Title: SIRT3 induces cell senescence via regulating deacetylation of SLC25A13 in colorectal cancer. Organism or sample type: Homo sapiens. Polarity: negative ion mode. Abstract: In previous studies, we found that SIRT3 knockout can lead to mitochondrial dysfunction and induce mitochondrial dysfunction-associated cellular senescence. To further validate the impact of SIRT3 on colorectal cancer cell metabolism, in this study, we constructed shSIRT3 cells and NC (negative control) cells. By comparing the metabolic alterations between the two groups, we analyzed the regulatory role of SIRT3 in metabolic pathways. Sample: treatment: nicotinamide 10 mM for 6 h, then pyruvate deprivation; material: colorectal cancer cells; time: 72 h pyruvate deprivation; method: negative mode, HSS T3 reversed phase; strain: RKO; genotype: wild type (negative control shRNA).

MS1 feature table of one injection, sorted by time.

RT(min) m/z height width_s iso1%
6.08 101.023 2.1e6 17 -
6.09 88.986 1.9e7 5 -
6.16 282.083 3.3e6 19 10
6.28 88.986 2.2e7 7 -
6.28 128.033 4.9e6 126 -
6.29 321.048 2.2e6 88 -
6.48 88.986 2.1e7 4 -
6.56 89.023 2.7e7 17 -
6.58 190.927 2.3e6 270 -
6.81 89.023 2.0e7 5 -
6.98 88.986 2.5e7 6 -
7.20 88.986 2.5e7 14 -
7.20 116.927 2.1e6 45 -
7.22 89.023 1.9e7 18 -
7.23 88.986 2.3e7 5 -
7.23 101.023 2.1e6 11 -
7.40 88.986 2.7e7 12 -
7.45 112.984 5.1e6 25 -
7.48 101.023 2.1e6 10 -
7.53 88.986 2.6e7 9 -
7.53 101.023 2.1e6 11 -
7.57 89.023 1.7e7 5 -
7.63 116.927 2.1e6 18 -
7.72 96.968 2.4e6 22 -
7.75 89.023 2.1e7 13 -
7.83 197.806 2.8e6 28 3
7.85 88.986 2.4e7 3 -
7.92 195.809 2.5e6 28 -
7.95 89.023 2.1e7 5 -
8.03 88.986 3.5e7 8 2
8.03 89.023 2.8e7 12 4
8.03 128.033 6.9e6 43 -
8.03 87.007 5.9e6 343 4
8.03 117.017 2.4e6 232 -
8.07 267.072 3.0e8 5 11
8.07 282.083 9.2e7 5 10
8.07 535.152 3.8e7 3 23
8.07 550.163 3.0e7 3 24
8.07 346.054 1.2e7 5 11
8.07 818.243 8.5e6 3 -
8.07 135.029 8.2e6 5 6
8.07 251.077 8.0e6 3 12
8.07 596.168 6.7e6 3 -
8.07 328.088 6.3e6 5 13
8.07 611.179 6.1e6 3 23
8.07 565.173 5.0e6 3 -
8.07 330.068 4.7e6 5 10
8.07 266.088 3.7e6 5 22
8.07 268.069 3.4e6 3 -
8.07 372.078 3.4e6 3 -
8.07 150.040 2.3e6 5 -
8.07 614.134 2.1e6 3 -
8.08 283.067 9.7e6 3 9
8.08 462.065 5.9e6 4 19
8.08 362.049 5.2e6 5 13
8.08 306.075 5.1e6 5 12
8.08 303.049 3.9e6 5 10
8.08 352.088 2.2e6 3 -
8.10 579.025 1.3e7 11 18
8.10 491.091 4.6e6 4 16
8.10 296.099 4.6e6 3 -
8.10 457.156 4.3e6 3 20
8.10 459.117 2.9e6 4 18
8.11 245.113 1.5e7 8 11
8.11 378.132 1.3e7 4 15
8.11 281.088 1.0e7 3 -
8.11 257.077 7.9e6 4 9
8.11 531.138 7.8e6 3 20
8.11 662.155 6.9e6 4 26
8.11 348.086 6.0e6 5 15
8.11 232.081 4.1e6 3 -
8.11 376.079 3.8e6 5 13
8.11 200.055 2.9e6 4 -
8.11 432.106 2.9e6 4 14
8.11 392.111 2.8e6 4 -
8.11 309.111 2.5e6 4 -
8.11 184.060 2.5e6 4 -
8.12 303.082 7.0e6 5 15
8.12 180.065 3.2e6 5 9
8.12 293.053 2.8e6 5 -
8.12 214.071 2.5e6 4 -
8.12 374.155 2.1e6 6 21
8.14 164.070 2.4e7 4 11
8.14 287.087 8.9e6 4 12
8.14 382.099 7.7e6 4 17
8.14 320.072 7.5e6 5 12
8.14 241.082 7.1e6 4 11
8.14 304.077 5.0e6 4 -
8.14 378.096 3.8e6 5 -
8.14 360.086 3.4e6 4 -
8.14 310.115 2.6e6 4 -
8.14 100.002 2.5e6 19 -
8.14 125.034 2.4e6 5 -
8.14 88.002 2.2e6 43 -
8.14 277.058 2.2e6 4 -
8.15 221.092 2.3e6 4 -
8.17 296.113 7.3e6 4 16
8.17 265.082 4.9e6 4 -
8.17 473.133 2.4e6 5 23
8.19 445.138 2.2e6 6 23
8.20 218.102 5.6e8 4 10
8.20 437.212 1.4e8 4 20
8.20 281.098 1.6e7 6 11
8.20 472.157 1.2e7 4 21
8.20 146.080 6.6e6 4 -
8.20 316.150 6.3e6 5 12
8.20 254.079 6.3e6 5 11
8.20 459.194 5.1e6 3 25
8.20 490.123 4.4e6 3 37
8.20 390.132 4.1e6 4 -
8.20 286.090 3.7e6 5 12
8.20 464.223 3.4e6 3 -
8.20 88.038 3.4e6 4 -
8.20 318.027 3.3e6 5 -
8.20 227.102 3.3e6 5 17
8.20 392.148 2.8e6 3 -
8.20 303.118 2.5e6 5 -
8.20 316.079 2.4e6 3 -
8.20 134.045 2.3e6 84 -
8.22 411.125 3.3e6 4 -
8.23 131.033 2.7e6 9 4
8.25 357.088 1.8e7 5 11
8.25 393.132 2.3e6 3 30
8.27 174.021 1.1e7 4 -
8.27 279.097 5.5e6 4 14
8.27 84.007 2.4e6 22 -
8.28 259.129 2.9e7 5 12
8.28 203.081 2.7e7 4 13
8.28 242.066 4.6e6 4 -
8.28 271.069 2.8e6 4 -
8.28 407.171 2.4e6 4 28
8.35 145.049 7.2e6 3 7
8.38 89.023 2.0e7 12 -
8.42 176.037 1.1e7 4 7
8.42 181.049 6.5e6 4 10
8.42 277.122 6.4e6 4 12
8.42 340.117 4.4e6 5 11
8.43 421.135 7.8e6 4 19
8.43 149.026 3.4e6 4 11
8.43 375.129 2.7e6 4 19
8.47 158.080 5.0e6 5 7
8.47 242.066 3.7e6 5 10
8.50 190.053 5.3e7 4 8
8.50 116.927 3.3e6 18 -
8.52 128.033 5.7e6 27 -
8.53 134.045 2.4e6 52 -
8.55 295.910 2.4e6 4 -
8.60 289.100 3.7e6 5 15
8.63 159.064 3.1e6 5 7
8.65 207.930 4.0e6 87 -
8.72 235.925 5.3e6 98 -
8.80 165.018 3.1e7 8 8
8.80 121.028 9.4e6 9 8
8.85 640.173 2.6e6 6 30
8.88 558.230 6.5e6 5 28
8.88 246.043 2.5e6 4 9
8.90 575.220 7.5e6 5 27
8.90 512.224 5.9e6 5 27
9.02 192.065 2.6e7 4 10
9.02 116.927 3.2e6 52 -
9.02 172.096 3.1e6 5 8
9.02 129.054 2.1e6 11 -
9.07 173.080 9.7e6 5 8
9.07 202.107 3.1e6 6 9
9.10 89.023 1.6e7 12 -
9.13 146.964 2.1e6 64 -
9.18 89.023 1.7e7 8 -
9.23 307.111 9.5e6 5 17
9.23 206.081 3.1e6 4 13
9.25 129.054 3.3e6 9 8
9.26 236.091 2.3e6 5 13
9.31 171.065 3.1e6 3 13
9.38 351.101 6.2e6 8 16
9.40 307.111 5.7e7 7 17
9.40 329.189 4.2e7 6 17
9.40 128.033 5.7e6 48 -
9.40 229.133 5.4e6 7 16
9.40 392.185 2.2e6 5 19
9.50 187.096 1.7e7 6 10
9.55 333.090 2.1e6 6 20
9.63 83.023 7.8e6 78 -
9.63 179.033 5.2e6 5 8
9.63 109.039 4.1e6 153 -
9.65 353.047 2.1e7 29 21
9.75 454.109 5.1e6 6 20
9.76 371.058 2.3e6 27 25
9.88 128.033 6.6e6 79 -
9.93 201.112 3.1e6 6 12
10.00 228.159 2.8e6 5 13
10.21 112.984 4.1e6 129 -
10.21 134.045 2.2e6 143 -
10.25 365.116 4.7e6 6 16
10.25 146.964 3.0e6 80 -
10.35 333.090 1.3e7 6 18
10.35 192.047 7.7e6 6 9
10.35 215.127 2.8e6 6 13
10.40 242.175 7.4e7 6 14
10.40 436.282 1.3e7 51 24
10.41 526.163 5.4e6 15 31
10.41 329.232 3.2e6 6 23
